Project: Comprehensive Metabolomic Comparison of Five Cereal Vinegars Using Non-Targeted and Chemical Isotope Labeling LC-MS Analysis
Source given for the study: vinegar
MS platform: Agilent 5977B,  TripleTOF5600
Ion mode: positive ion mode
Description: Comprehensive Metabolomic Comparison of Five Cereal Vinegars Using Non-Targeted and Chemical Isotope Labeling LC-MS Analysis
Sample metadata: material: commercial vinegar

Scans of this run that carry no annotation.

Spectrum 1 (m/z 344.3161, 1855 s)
# m/z (Th) | height
70.068 | 0.17
88.079 | 0.31
106.088 | 0.04
215.036 | 0.18
283.267 | 1.00
327.076 | 0.74

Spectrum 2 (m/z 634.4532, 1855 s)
# m/z (Th) | height
55.056 | 0.02
57.038 | 0.03
73.067 | 0.13
75.044 | 0.04
87.046 | 0.02
101.062 | 0.09
121.063 | 0.07
147.102 | 0.47
165.092 | 0.07
177.112 | 0.03
189.118 | 0.02
203.129 | 0.02
209.100 | 0.02
221.119 | 0.03
227.130 | 0.10
247.214 | 0.06
271.149 | 0.20
291.243 | 0.09
327.181 | 0.09
335.257 | 0.13
397.292 | 0.26
453.308 | 0.09
453.332 | 0.01
471.338 | 0.03
525.349 | 0.06
525.382 | 0.12
617.393 | 0.05
617.424 | 1.00

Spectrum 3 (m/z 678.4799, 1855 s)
# m/z (Th) | height
57.036 | 0.02
73.064 | 0.21
101.057 | 0.09
147.102 | 0.76
165.083 | 0.08
203.130 | 0.02
233.140 | 0.05
247.207 | 0.04
291.219 | 0.08
291.237 | 0.07
315.172 | 0.08
315.186 | 0.17
355.195 | 0.09
441.310 | 0.05
441.329 | 0.25
497.363 | 0.14
569.387 | 0.11
569.413 | 0.19
661.431 | 1.00
661.463 | 0.66

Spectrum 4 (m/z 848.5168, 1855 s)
# m/z (Th) | height
89.058 | 0.44
149.093 | 0.28
177.108 | 0.31
221.142 | 0.52
225.130 | 0.69
251.143 | 0.37
373.203 | 0.22
831.442 | 1.00
831.472 | 0.67

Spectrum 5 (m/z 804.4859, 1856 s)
# m/z (Th) | height
89.059 | 0.38
105.068 | 0.20
133.081 | 0.49
225.121 | 0.34
373.224 | 0.66
683.383 | 1.00
787.453 | 0.86
787.493 | 0.32

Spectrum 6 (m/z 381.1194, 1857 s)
# m/z (Th) | height
102.132 | 0.80
103.131 | 0.48
105.033 | 0.87
112.990 | 1.00
132.962 | 0.47
134.967 | 0.20
149.021 | 0.46
150.969 | 0.22
160.943 | 0.60
160.993 | 0.52
163.000 | 0.23
178.964 | 0.47
204.934 | 0.25
204.946 | 0.67
204.966 | 0.34
206.958 | 0.68
206.990 | 0.25
217.049 | 0.39
222.954 | 0.44
224.969 | 0.35
232.952 | 0.54
235.026 | 0.86
261.034 | 0.76
261.049 | 0.52
268.958 | 0.58
325.013 | 0.21
363.121 | 0.22
363.186 | 0.45

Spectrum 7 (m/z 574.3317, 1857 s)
# m/z (Th) | height
57.073 | 0.07
147.099 | 0.02
149.023 | 1.00
205.087 | 0.28
223.100 | 0.10
261.052 | 0.05
279.160 | 0.95
301.149 | 0.12

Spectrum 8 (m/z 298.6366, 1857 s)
# m/z (Th) | height
57.074 | 0.09
73.048 | 0.32
119.001 | 0.09
160.988 | 0.22
176.990 | 0.11
190.993 | 0.38
192.006 | 0.28
192.994 | 0.07
193.989 | 0.08
204.979 | 0.22
204.989 | 0.09
205.011 | 0.17
207.036 | 0.06
217.051 | 0.24
221.842 | 0.09
248.996 | 0.24
249.988 | 0.77
250.981 | 0.13
250.991 | 0.13
261.039 | 0.10
261.053 | 0.07
266.013 | 0.97
266.037 | 0.10
267.015 | 0.28
267.027 | 0.10
267.993 | 0.13
282.052 | 1.00
283.047 | 0.90

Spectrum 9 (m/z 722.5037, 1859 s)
# m/z (Th) | height
73.066 | 0.04
75.044 | 0.01
85.105 | 0.01
101.058 | 0.02
133.082 | 0.01
145.083 | 0.01
147.101 | 0.19
149.083 | 0.01
165.091 | 0.05
189.113 | 0.03
193.117 | 0.01
235.136 | 0.01
247.203 | 0.03
291.225 | 0.01
291.240 | 0.02
335.230 | 0.01
335.258 | 0.06
359.197 | 0.06
411.314 | 0.02
441.318 | 0.01
485.337 | 0.06
485.352 | 0.05
541.353 | 0.01
541.368 | 0.03
613.415 | 0.06
613.461 | 0.04
705.480 | 0.58
722.504 | 1.00

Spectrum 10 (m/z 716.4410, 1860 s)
# m/z (Th) | height
69.033 | 0.14
89.060 | 0.24
105.073 | 0.24
133.082 | 0.15
225.126 | 0.66
259.114 | 0.14
295.166 | 0.07
329.204 | 0.15
595.343 | 0.46
595.366 | 0.62
699.375 | 1.00
699.413 | 0.67
699.449 | 0.33

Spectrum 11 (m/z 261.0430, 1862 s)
# m/z (Th) | height
56.967 | 0.30
70.983 | 0.13
71.953 | 0.03
111.010 | 0.38
113.016 | 0.08
113.029 | 0.38
129.025 | 0.14
144.993 | 0.65
147.978 | 0.34
160.996 | 0.41
204.939 | 0.11
217.053 | 1.00
235.068 | 0.31

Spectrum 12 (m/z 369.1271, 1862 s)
# m/z (Th) | height
109.103 | 0.02
149.020 | 0.46
150.023 | 0.02
151.010 | 0.44
166.924 | 0.07
169.019 | 0.19
195.003 | 0.10
205.093 | 0.10
210.990 | 0.08
211.004 | 0.07
229.012 | 0.28
238.921 | 0.10
238.992 | 1.00
256.925 | 0.09
257.003 | 0.18
301.133 | 0.16
313.069 | 0.03
